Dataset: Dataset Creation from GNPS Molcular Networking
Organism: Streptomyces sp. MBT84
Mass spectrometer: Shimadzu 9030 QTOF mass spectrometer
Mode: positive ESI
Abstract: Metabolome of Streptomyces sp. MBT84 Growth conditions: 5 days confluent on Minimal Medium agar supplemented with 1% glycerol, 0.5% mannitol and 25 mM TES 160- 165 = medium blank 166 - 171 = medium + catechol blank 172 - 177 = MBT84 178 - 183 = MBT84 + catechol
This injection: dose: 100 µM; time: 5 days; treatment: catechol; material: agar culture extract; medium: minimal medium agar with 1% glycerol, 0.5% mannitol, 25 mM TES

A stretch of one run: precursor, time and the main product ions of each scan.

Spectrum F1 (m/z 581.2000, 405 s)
581.195	66
563.191	100
545.182	67
535.189	12
521.171	8
519.164	6
501.152	6
453.155	7
435.142	13
417.134	11
391.118	10
373.105	9
349.105	6
111.044	14

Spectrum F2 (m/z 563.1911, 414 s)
563.191	100
545.181	16
535.187	23
417.131	3
399.123	3
391.116	4
373.102	5
361.107	1
349.102	4
345.102	2
335.085	1
331.094	2
305.080	2
111.043	3

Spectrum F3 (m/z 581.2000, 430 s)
581.195	100
563.187	94
545.179	28
535.190	28
521.175	10
469.148	8
467.132	6
453.151	10
451.139	9
433.133	10
415.118	8
391.114	8
389.104	9
111.042	10

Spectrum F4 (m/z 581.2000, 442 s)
581.197	100
563.191	50
553.203	4
545.181	18
535.191	15
521.181	6
469.147	7
467.171	9
435.142	5
433.131	6
407.110	4
387.121	4
347.091	4
111.045	6

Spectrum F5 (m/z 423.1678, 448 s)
423.167	100
343.101	2
319.097	5
257.127	43
189.029	24

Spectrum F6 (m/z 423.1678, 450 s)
423.167	100
257.127	47
201.070	3
189.029	28

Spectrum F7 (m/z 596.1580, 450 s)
578.175	10
536.140	6
522.123	7
504.115	10
500.117	4
492.111	100
465.101	9
450.099	19
449.103	6
432.093	4
403.064	11
363.069	17
361.054	25
130.049	21

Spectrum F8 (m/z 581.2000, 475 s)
581.194	100
563.189	63
545.182	23
535.189	18
521.170	9
469.149	14
435.139	23
433.126	22
417.130	10
407.107	11
391.113	10
389.096	7
373.102	7
111.043	12

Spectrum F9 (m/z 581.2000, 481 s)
581.194	100
563.184	44
545.180	9
535.187	11
469.149	36
453.155	10
451.140	26
435.144	24
433.127	50
417.132	17
407.113	14
389.103	13
375.087	12
365.101	31

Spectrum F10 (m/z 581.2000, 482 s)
581.194	100
563.186	37
535.194	9
469.149	34
453.159	9
451.138	20
435.145	20
433.128	47
417.132	19
407.113	14
389.102	9
375.085	9
367.082	9
365.102	22

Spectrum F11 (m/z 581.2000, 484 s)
581.193	100
563.192	34
545.182	13
535.185	11
535.160	13
469.149	24
453.153	10
451.138	12
435.144	18
433.126	24
417.135	9
389.103	8
375.086	8
365.100	10

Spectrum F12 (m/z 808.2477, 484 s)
808.247	100
790.237	18
790.203	1
772.230	6
698.211	8
680.202	3
662.190	3
644.182	1
636.174	11
618.165	3
594.161	3
230.069	5
212.059	26
138.021	3

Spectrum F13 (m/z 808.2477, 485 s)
808.248	100
790.238	18
772.229	8
698.212	7
680.200	7
662.192	3
636.177	11
618.158	4
594.162	3
254.067	1
230.069	6
212.059	24
138.022	2
111.045	1

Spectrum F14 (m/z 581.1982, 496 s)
581.195	100
563.183	45
535.187	31
521.173	16
469.148	3
451.139	3
391.115	2
387.125	3
347.092	2
111.044	5

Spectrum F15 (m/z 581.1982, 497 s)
581.193	100
563.183	39
545.172	3
535.189	28
521.171	10
520.166	2
519.158	2
501.152	2
469.148	4
451.139	3
433.126	4
389.133	1
365.103	3
111.043	2

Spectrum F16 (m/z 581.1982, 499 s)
581.193	100
563.185	39
535.190	28
521.172	16
469.149	4
451.143	6
435.140	3
433.129	4
417.126	4
407.112	5
391.113	4
365.103	4
319.094	3
111.043	6

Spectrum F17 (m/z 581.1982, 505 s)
581.201	100
563.191	37
535.196	28
521.181	12
469.149	14
451.139	13
433.127	19
417.135	4
415.118	7
407.112	15
389.101	9
387.123	5
375.086	4
365.101	9

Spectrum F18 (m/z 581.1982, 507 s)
581.201	100
563.192	38
535.196	26
521.180	12
469.144	7
451.140	12
433.128	35
423.146	5
415.117	8
407.112	25
389.101	23
367.080	6
365.102	11
347.090	5

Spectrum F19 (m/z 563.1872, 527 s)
563.188	100
545.181	18
535.187	16
519.165	1
501.151	1
417.134	2
399.124	2
391.117	3
373.106	4
349.104	1
345.105	2
307.096	1
195.103	1
111.044	1

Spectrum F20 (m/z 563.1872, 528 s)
563.188	100
545.180	22
535.187	33
535.138	2
534.181	2
417.133	2
399.122	2
391.115	3
373.099	4
349.104	4
331.101	2
321.102	2
320.103	2
111.044	2

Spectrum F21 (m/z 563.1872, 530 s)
563.188	100
545.181	28
535.188	47
534.191	2
417.131	4
399.130	3
391.113	4
389.128	2
373.101	6
372.097	2
349.093	3
348.095	1
345.102	1
111.045	3

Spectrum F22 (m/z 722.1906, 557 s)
722.190	15
594.146	5
593.151	4
561.175	30
387.086	11
162.021	100

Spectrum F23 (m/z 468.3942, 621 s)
412.377	5
368.353	100
328.320	20
311.294	22
283.175	90
195.122	5
177.112	18
133.086	29

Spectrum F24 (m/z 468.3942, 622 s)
412.378	5
368.352	100
328.322	20
311.294	18
283.175	57
239.149	3
195.124	5
177.112	16
133.086	26

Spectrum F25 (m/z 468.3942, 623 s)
412.377	3
368.353	57
328.321	10
311.294	13
283.175	100
239.149	6
195.123	5
177.112	23
133.086	33

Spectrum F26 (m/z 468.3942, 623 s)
368.352	72
328.320	10
311.294	13
283.175	100
239.148	7
195.123	8
177.112	29
133.085	45

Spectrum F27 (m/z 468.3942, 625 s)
368.353	29
328.322	5
311.294	7
283.175	100
239.149	7
221.138	3
195.123	7
177.112	29
133.086	41

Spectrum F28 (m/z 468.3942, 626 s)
368.352	13
328.321	4
311.294	4
283.175	100
239.149	6
221.138	3
195.124	5
177.112	26
133.086	41

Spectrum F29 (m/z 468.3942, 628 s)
368.353	8
283.175	100
239.148	5
195.123	8
177.112	27
133.086	40

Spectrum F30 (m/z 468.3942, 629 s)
368.353	7
283.175	100
239.148	8
221.138	3
195.123	6
177.112	27
133.086	39

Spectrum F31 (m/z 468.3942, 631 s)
368.353	8
283.175	100
239.148	5
221.139	3
195.122	4
177.112	26
133.085	39

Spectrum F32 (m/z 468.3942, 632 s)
427.220	8
368.352	12
328.320	4
311.295	3
283.175	100
239.149	4
195.123	4
177.112	25
133.086	43

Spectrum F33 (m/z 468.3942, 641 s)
451.364	50
368.353	39
311.282	5
283.175	100
257.249	21
177.112	47
133.085	76

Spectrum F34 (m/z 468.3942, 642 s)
451.363	84
368.353	51
328.318	10
311.295	11
301.279	7
283.174	83
257.246	31
239.151	8
221.139	13
195.123	11
177.112	58
133.086	100

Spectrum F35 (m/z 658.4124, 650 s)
641.483	8
617.101	5
459.280	100
309.191	4
177.112	13
133.086	15

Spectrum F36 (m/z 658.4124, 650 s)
641.484	4
617.096	8
459.280	100
415.254	3
265.165	5
221.138	8
177.113	13
133.085	13

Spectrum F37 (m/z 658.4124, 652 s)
641.485	5
617.096	4
459.280	100
415.255	5
309.191	4
221.137	6
177.112	14
133.086	11

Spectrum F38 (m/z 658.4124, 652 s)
641.483	3
617.095	4
459.280	100
371.229	4
265.164	3
221.138	6
177.111	12
133.086	14

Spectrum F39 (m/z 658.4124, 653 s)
641.487	5
617.094	6
459.280	100
371.228	5
309.192	4
265.161	4
221.137	5
177.112	14
133.085	13

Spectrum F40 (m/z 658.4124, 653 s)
617.096	24
459.279	100
353.217	4
265.165	6
221.138	9
177.112	17
133.086	10

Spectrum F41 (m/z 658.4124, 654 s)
641.483	5
617.095	4
459.280	100
415.252	5
265.163	4
221.138	5
177.112	11
133.086	11

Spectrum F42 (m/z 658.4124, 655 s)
641.484	6
459.280	100
415.254	6
371.226	3
265.165	5
221.138	6
177.112	8
133.085	14

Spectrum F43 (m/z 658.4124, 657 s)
641.487	7
459.280	100
415.253	4
371.229	4
309.189	3
265.163	7
221.138	4
177.112	11
133.086	13

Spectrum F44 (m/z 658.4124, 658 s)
641.486	6
459.280	100
353.215	3
309.193	4
265.163	6
221.139	4
177.111	8
133.086	11

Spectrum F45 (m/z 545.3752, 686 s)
527.173	11
483.144	32
465.132	21
417.134	17
399.123	46
373.108	83
361.106	11
355.097	100
343.094	14
331.097	79
317.083	10
195.101	11
129.053	11
111.044	45

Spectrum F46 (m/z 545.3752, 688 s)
545.369	34
483.143	19
465.135	11
417.132	14
399.122	46
373.107	84
357.115	10
355.096	100
343.096	14
331.096	77
317.082	10
195.102	12
129.054	13
111.044	32

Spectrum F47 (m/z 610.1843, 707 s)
610.184	38
489.056	3
415.035	5
371.101	5
355.070	100
281.051	10
221.085	15

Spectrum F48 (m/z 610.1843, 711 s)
610.184	34
415.036	5
371.102	6
355.070	100
281.052	11
221.084	13

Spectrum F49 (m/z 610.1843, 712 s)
610.184	35
415.037	5
371.102	3
355.070	100
281.051	11
221.085	14

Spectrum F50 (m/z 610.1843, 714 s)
610.185	36
415.037	4
371.103	5
355.070	100
281.051	11
221.084	14

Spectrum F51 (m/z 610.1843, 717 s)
610.184	38
489.055	3
415.037	5
371.101	4
355.070	100
281.051	10
221.085	13

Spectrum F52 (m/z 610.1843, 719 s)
610.184	35
415.036	4
371.101	5
355.070	100
281.051	11
221.085	13

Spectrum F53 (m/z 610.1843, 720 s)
610.184	36
489.056	3
415.037	4
371.101	5
355.070	100
281.051	10
221.084	11

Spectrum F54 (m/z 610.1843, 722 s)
610.185	37
415.037	4
371.102	5
355.070	100
281.051	11
221.084	15

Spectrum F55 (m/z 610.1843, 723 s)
610.184	36
415.037	5
371.102	5
355.070	100
281.052	11
221.085	13

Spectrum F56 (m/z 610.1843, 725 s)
610.184	39
415.036	4
371.101	5
355.070	100
281.051	10
221.084	14

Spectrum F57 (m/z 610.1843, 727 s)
610.184	36
415.036	4
371.101	5
355.070	100
281.051	10
221.085	13

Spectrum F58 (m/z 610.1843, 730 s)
610.184	36
415.036	4
371.101	5
355.070	100
281.052	11
221.084	13

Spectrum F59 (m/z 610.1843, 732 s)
610.184	34
415.038	6
371.101	5
355.070	100
281.052	10
221.084	15

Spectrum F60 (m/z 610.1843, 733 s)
610.184	36
577.127	3
415.036	4
371.102	5
355.070	100
281.051	11
221.085	14

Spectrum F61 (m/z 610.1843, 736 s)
610.184	37
489.056	4
415.038	4
371.101	5
355.070	100
281.051	11
221.084	14

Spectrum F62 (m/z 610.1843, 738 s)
610.184	35
489.055	3
415.036	5
371.103	5
355.070	100
281.052	12
221.085	12

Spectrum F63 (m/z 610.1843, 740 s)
610.184	35
415.035	3
371.100	5
355.070	100
281.051	11
221.084	14

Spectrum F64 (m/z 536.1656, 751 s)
536.166	5
519.139	8
503.108	28
453.786	8
415.037	33
341.020	12
326.966	3
299.062	11
281.051	100
223.064	4
221.085	9
147.065	8

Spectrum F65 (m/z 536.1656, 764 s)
536.165	5
519.139	8
503.108	30
495.267	3
415.037	30
341.018	10
326.966	4
299.062	10
281.051	100
223.064	3
221.085	7
147.065	8

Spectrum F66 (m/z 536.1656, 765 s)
536.166	4
519.139	8
503.108	30
495.302	4
495.266	6
415.037	28
341.018	10
326.966	4
299.062	10
297.083	3
281.051	100
221.084	7
147.065	9

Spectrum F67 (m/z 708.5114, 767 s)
708.511	39
663.454	100
607.391	23
551.328	4

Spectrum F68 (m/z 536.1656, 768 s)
536.165	5
519.138	8
503.108	28
495.299	4
495.266	13
453.786	3
415.037	28
341.018	10
326.966	4
299.062	10
281.051	100
221.084	7
147.066	8

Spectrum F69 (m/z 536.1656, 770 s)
536.165	5
519.139	9
503.107	33
495.265	16
453.787	4
439.201	3
415.036	32
341.018	10
299.062	12
281.051	100
223.064	3
221.084	7
147.065	8

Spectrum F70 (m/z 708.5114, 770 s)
708.511	35
663.454	100
607.391	21
551.329	5

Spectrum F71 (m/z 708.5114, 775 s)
708.511	41
663.454	100
607.392	23
551.332	6

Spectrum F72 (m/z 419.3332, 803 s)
167.035	6
149.059	11
149.023	100
121.065	4
107.049	64

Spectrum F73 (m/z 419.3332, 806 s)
167.034	4
149.059	11
149.023	100
121.065	4
121.027	4
107.049	93

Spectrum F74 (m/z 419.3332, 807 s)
149.059	16
149.023	93
121.028	4
107.049	100

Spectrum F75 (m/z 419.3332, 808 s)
167.033	4
149.059	14
149.023	100
121.064	8
107.049	95

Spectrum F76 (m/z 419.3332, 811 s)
167.036	3
149.059	18
149.023	74
121.064	5
107.049	100

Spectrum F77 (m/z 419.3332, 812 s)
149.059	16
149.023	56
121.064	4
107.049	100

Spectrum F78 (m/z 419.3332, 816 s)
149.059	16
149.023	49
121.065	5
107.049	100

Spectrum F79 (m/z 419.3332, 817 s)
149.059	19
149.023	49
121.064	5
107.049	100

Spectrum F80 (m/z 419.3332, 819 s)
149.059	17
149.023	49
121.064	5
107.049	100

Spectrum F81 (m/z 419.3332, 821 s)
149.059	17
149.023	43
121.064	7
107.049	100

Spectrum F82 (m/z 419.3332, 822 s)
149.059	18
149.023	47
121.065	5
107.049	100

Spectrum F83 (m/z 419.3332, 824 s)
149.060	14
149.023	41
121.064	6
107.049	100

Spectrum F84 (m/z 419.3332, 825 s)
149.059	14
149.023	37
121.065	7
107.049	100

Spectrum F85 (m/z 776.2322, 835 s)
776.235	4
741.197	3
519.139	9
503.108	34
445.121	46
429.089	27
389.112	4
371.101	100
355.070	30
341.018	5
297.083	13
281.052	20
223.064	9

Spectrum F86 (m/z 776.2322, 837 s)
776.235	5
741.195	6
519.138	9
503.107	32
445.119	50
429.088	31
389.112	4
371.102	100
355.071	28
341.019	4
297.082	19
281.051	18
223.064	9
